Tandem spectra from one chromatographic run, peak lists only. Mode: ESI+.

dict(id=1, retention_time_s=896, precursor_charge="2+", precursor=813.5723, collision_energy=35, mz_values=[147.354, 147.363, 173.454, 173.464, 175.096, 177.112, 199.125, 221.138, 341.342, 385.368, 805.563, 813.572, 1092.675, 1301.922], intensity_values=[21, 24, 20, 45, 17, 100, 23, 56, 38, 25, 19, 45, 21, 16])

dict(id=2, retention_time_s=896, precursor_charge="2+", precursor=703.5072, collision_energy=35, mz_values=[133.086, 134.089, 168.757, 173.457, 173.466, 177.112, 199.125, 221.138, 229.651, 289.527, 302.536, 341.339, 353.218, 740.456], intensity_values=[100, 11, 10, 93, 19, 44, 15, 33, 13, 10, 10, 10, 14, 10])

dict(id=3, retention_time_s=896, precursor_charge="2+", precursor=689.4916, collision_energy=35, mz_values=[133.086, 173.456, 173.465, 177.112, 199.124, 221.138, 265.164, 309.192, 313.310, 357.337, 681.482, 872.538, 1005.616, 1184.846], intensity_values=[100, 59, 39, 54, 13, 26, 11, 18, 19, 14, 10, 12, 10, 14])

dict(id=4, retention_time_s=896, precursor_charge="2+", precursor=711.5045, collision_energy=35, mz_values=[133.086, 173.460, 177.112, 199.125, 221.138, 251.665, 313.310, 397.244, 444.369, 460.818, 544.378, 711.506, 1141.821, 1184.836], intensity_values=[89, 100, 47, 10, 26, 8, 12, 10, 10, 9, 9, 10, 12, 11])

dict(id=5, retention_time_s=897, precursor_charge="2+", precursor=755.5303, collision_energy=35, mz_values=[133.086, 147.348, 147.359, 173.457, 177.112, 199.125, 221.138, 265.164, 309.191, 313.310, 353.217, 357.337, 634.887, 1140.813], intensity_values=[100, 16, 31, 48, 37, 12, 27, 14, 13, 26, 12, 18, 13, 13])

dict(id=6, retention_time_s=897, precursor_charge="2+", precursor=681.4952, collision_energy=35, mz_values=[131.070, 133.086, 173.460, 177.112, 221.138, 341.341, 385.367, 496.269, 552.334, 664.457, 681.495, 916.565, 1124.831, 1213.885], intensity_values=[13, 100, 71, 54, 24, 15, 9, 11, 9, 12, 9, 9, 10, 10])

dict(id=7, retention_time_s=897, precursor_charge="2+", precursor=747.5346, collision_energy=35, mz_values=[133.086, 173.457, 173.467, 177.112, 199.125, 221.138, 309.190, 341.342, 385.367, 747.536, 960.592, 1004.622, 1213.878, 1345.958], intensity_values=[100, 44, 10, 49, 12, 31, 9, 16, 11, 15, 8, 9, 14, 9])

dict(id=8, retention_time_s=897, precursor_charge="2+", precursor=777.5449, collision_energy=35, mz_values=[131.070, 133.086, 134.089, 173.458, 177.112, 178.116, 221.138, 221.640, 283.175, 309.190, 313.309, 357.337, 769.533, 1229.872], intensity_values=[9, 100, 14, 36, 46, 9, 22, 8, 9, 11, 15, 11, 14, 12])

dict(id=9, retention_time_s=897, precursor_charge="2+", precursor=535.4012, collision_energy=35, mz_values=[102.067, 117.091, 133.086, 173.454, 173.463, 177.112, 199.125, 221.138, 283.175, 406.250, 406.750, 527.389, 635.385, 652.416], intensity_values=[10, 12, 100, 14, 35, 57, 17, 31, 12, 15, 11, 17, 15, 10])

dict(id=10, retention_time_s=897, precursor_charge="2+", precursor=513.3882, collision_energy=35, mz_values=[133.086, 147.354, 173.455, 173.465, 177.112, 199.125, 221.138, 283.175, 313.310, 327.201, 328.205, 384.236, 547.333, 591.359], intensity_values=[100, 8, 8, 9, 48, 15, 26, 9, 9, 17, 15, 16, 12, 11])

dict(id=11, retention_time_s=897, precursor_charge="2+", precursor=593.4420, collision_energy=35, mz_values=[117.091, 131.070, 133.086, 173.458, 177.112, 221.138, 265.165, 341.340, 450.274, 679.409, 696.435, 829.508, 904.694, 1051.083], intensity_values=[14, 11, 100, 62, 46, 19, 10, 10, 13, 9, 9, 9, 10, 8])

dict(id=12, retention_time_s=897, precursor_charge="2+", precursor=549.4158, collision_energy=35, mz_values=[133.086, 173.462, 177.112, 199.125, 221.138, 265.164, 309.191, 406.250, 421.788, 461.368, 546.558, 679.412, 851.927, 904.696], intensity_values=[88, 100, 51, 16, 28, 15, 12, 17, 10, 9, 9, 13, 11, 10])

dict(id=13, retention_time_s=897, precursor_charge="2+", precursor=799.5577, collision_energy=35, mz_values=[133.086, 173.454, 173.464, 177.112, 199.125, 207.639, 221.138, 313.309, 357.337, 791.040, 791.545, 799.556, 1275.890, 1545.059], intensity_values=[100, 25, 45, 37, 11, 9, 36, 14, 13, 10, 13, 22, 10, 11])

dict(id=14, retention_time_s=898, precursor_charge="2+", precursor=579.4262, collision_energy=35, mz_values=[117.091, 133.086, 173.454, 173.464, 177.112, 221.138, 265.165, 313.310, 357.337, 570.913, 571.414, 679.414, 740.465, 921.695], intensity_values=[10, 100, 23, 38, 55, 27, 12, 12, 9, 14, 11, 12, 15, 9])

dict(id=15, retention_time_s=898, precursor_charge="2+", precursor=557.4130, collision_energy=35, mz_values=[133.086, 147.351, 147.361, 173.459, 177.112, 199.125, 221.138, 313.310, 371.228, 428.262, 548.898, 591.359, 679.410, 920.685], intensity_values=[100, 17, 22, 52, 44, 23, 24, 12, 12, 10, 12, 12, 11, 10])

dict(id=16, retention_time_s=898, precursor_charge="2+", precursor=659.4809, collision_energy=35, mz_values=[117.091, 133.086, 173.453, 173.462, 177.112, 199.125, 221.138, 239.149, 341.341, 487.519, 740.460, 784.486, 1081.797, 1125.826], intensity_values=[17, 99, 17, 100, 59, 19, 32, 13, 17, 13, 18, 24, 12, 18])

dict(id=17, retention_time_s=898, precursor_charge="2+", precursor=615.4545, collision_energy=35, mz_values=[117.091, 133.086, 173.456, 173.466, 177.112, 199.125, 221.138, 287.179, 309.189, 378.672, 391.868, 429.111, 493.689, 1210.723], intensity_values=[16, 100, 71, 28, 56, 9, 13, 11, 14, 11, 12, 10, 11, 13])

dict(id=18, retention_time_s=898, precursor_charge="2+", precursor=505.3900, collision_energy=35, mz_values=[117.091, 133.086, 173.456, 173.466, 177.112, 199.125, 221.138, 362.222, 362.723, 385.368, 503.308, 547.332, 591.360, 635.385], intensity_values=[12, 100, 63, 27, 48, 16, 20, 31, 9, 10, 23, 20, 17, 10])

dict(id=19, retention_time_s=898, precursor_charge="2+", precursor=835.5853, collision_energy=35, mz_values=[147.336, 147.345, 147.356, 147.366, 173.459, 177.112, 221.138, 341.341, 827.580, 1052.893, 1137.704, 1225.751, 1257.901, 1433.964], intensity_values=[17, 16, 40, 29, 100, 71, 34, 19, 17, 17, 20, 18, 26, 17])

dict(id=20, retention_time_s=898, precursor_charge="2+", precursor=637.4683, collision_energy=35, mz_values=[117.091, 133.086, 173.454, 173.463, 177.112, 199.125, 221.138, 341.341, 385.368, 532.468, 723.439, 948.720, 1036.767, 1255.682], intensity_values=[13, 100, 23, 64, 42, 15, 20, 10, 14, 9, 9, 11, 9, 8])

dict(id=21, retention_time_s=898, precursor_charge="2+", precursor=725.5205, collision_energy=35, mz_values=[133.086, 173.459, 177.112, 199.125, 221.138, 265.164, 341.342, 385.369, 717.509, 725.520, 1019.745, 1124.814, 1168.854, 1257.903], intensity_values=[100, 85, 50, 11, 33, 10, 19, 12, 13, 10, 9, 9, 12, 13])

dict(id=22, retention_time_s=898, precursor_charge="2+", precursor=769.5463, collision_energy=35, mz_values=[133.086, 173.459, 177.112, 221.138, 243.151, 265.164, 341.342, 353.219, 761.535, 769.546, 960.595, 961.602, 1048.653, 1300.921], intensity_values=[100, 85, 54, 25, 10, 10, 20, 11, 19, 20, 9, 9, 11, 11])

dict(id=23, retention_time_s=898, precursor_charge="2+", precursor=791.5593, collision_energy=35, mz_values=[133.086, 173.462, 177.112, 199.126, 207.638, 221.138, 229.652, 341.342, 362.017, 385.368, 455.596, 562.717, 783.046, 791.563], intensity_values=[100, 83, 33, 11, 11, 29, 11, 14, 12, 15, 10, 10, 16, 25])

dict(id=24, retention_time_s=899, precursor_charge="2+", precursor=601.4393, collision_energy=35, mz_values=[117.091, 133.086, 173.460, 177.112, 199.125, 221.138, 313.310, 327.201, 416.259, 592.930, 696.439, 873.544, 920.689, 923.922], intensity_values=[11, 100, 65, 40, 10, 28, 9, 9, 11, 10, 9, 10, 11, 9])

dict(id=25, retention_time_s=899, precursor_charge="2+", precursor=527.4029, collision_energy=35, mz_values=[117.091, 133.086, 147.346, 147.356, 147.366, 173.454, 173.463, 177.112, 199.125, 221.138, 384.235, 384.736, 510.407, 518.890], intensity_values=[15, 100, 14, 35, 17, 19, 56, 49, 19, 46, 28, 15, 16, 13])

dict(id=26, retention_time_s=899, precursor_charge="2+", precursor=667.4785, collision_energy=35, mz_values=[131.070, 133.086, 173.457, 173.467, 177.112, 207.639, 221.138, 309.190, 313.310, 357.336, 679.406, 767.469, 920.674, 1096.790], intensity_values=[13, 100, 92, 24, 50, 10, 18, 10, 19, 12, 10, 12, 11, 12])

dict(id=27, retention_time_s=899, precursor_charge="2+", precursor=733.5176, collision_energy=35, mz_values=[133.086, 173.453, 173.463, 177.112, 201.909, 221.138, 227.174, 258.911, 313.309, 357.337, 450.415, 463.856, 727.627, 1097.805], intensity_values=[100, 23, 86, 41, 8, 15, 9, 9, 9, 17, 9, 10, 9, 10])

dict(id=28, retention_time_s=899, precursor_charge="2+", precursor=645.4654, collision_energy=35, mz_values=[117.091, 133.086, 134.089, 145.598, 164.383, 173.458, 177.112, 219.870, 221.139, 234.877, 265.165, 332.193, 344.507, 380.868], intensity_values=[14, 100, 15, 8, 8, 83, 54, 8, 14, 10, 18, 10, 9, 11])

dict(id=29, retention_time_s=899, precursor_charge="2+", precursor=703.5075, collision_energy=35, mz_values=[131.070, 133.086, 173.458, 175.097, 177.112, 199.125, 221.138, 327.200, 341.342, 353.217, 385.368, 695.496, 703.508, 1080.791], intensity_values=[9, 100, 59, 8, 49, 13, 32, 9, 15, 12, 11, 8, 12, 9])

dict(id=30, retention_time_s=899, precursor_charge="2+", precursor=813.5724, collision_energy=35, mz_values=[173.454, 173.464, 175.097, 177.112, 199.125, 221.138, 243.152, 341.342, 385.369, 805.556, 813.573, 1136.695, 1257.904, 1345.960], intensity_values=[39, 75, 15, 100, 25, 52, 18, 26, 24, 14, 46, 16, 21, 18])

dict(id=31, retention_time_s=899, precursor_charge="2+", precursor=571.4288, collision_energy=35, mz_values=[133.086, 173.455, 173.465, 177.112, 199.125, 221.138, 265.165, 341.342, 428.262, 591.359, 635.383, 723.437, 740.463, 784.488], intensity_values=[100, 22, 18, 52, 8, 37, 9, 13, 11, 8, 8, 8, 8, 9])

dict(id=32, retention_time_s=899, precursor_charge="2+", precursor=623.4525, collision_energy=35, mz_values=[117.091, 133.086, 173.459, 175.096, 177.112, 199.125, 221.138, 313.310, 615.446, 635.382, 784.486, 828.518, 1009.740, 1052.760], intensity_values=[13, 100, 64, 8, 46, 9, 22, 19, 8, 7, 7, 12, 8, 8])

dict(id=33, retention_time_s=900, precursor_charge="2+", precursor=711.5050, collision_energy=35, mz_values=[133.086, 134.089, 173.456, 173.465, 177.112, 221.138, 291.783, 313.310, 680.157, 836.295, 869.777, 917.573, 1096.773, 1185.860], intensity_values=[100, 14, 71, 38, 53, 13, 10, 19, 11, 11, 12, 11, 11, 13])

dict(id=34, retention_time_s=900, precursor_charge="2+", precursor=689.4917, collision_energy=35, mz_values=[133.086, 134.089, 147.352, 147.362, 173.459, 177.112, 178.115, 199.125, 221.138, 221.640, 351.207, 681.983, 1005.614, 1141.822], intensity_values=[100, 12, 9, 10, 36, 53, 11, 12, 28, 10, 10, 9, 9, 10])

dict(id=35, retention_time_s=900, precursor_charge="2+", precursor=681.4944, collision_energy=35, mz_values=[133.086, 173.456, 173.465, 177.112, 199.126, 221.138, 229.652, 309.190, 341.342, 385.369, 496.272, 552.329, 1168.851, 1335.039], intensity_values=[100, 52, 33, 50, 12, 19, 9, 13, 21, 11, 13, 12, 9, 9])

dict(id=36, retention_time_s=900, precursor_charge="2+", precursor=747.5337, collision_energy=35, mz_values=[133.086, 173.454, 173.463, 177.112, 199.125, 221.138, 341.341, 342.345, 353.217, 385.368, 747.534, 960.585, 1092.666, 1256.911], intensity_values=[100, 26, 75, 44, 13, 29, 20, 12, 17, 12, 22, 14, 11, 11])

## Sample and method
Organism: Homo sapiens
Mass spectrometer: Obitrap ID-X Tribrid
Decomposition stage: Fresh
Clinical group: deceased body donor
Time: 2-10 days (fresh, pre-placement)
Method: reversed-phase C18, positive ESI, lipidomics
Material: tibial bone
Study: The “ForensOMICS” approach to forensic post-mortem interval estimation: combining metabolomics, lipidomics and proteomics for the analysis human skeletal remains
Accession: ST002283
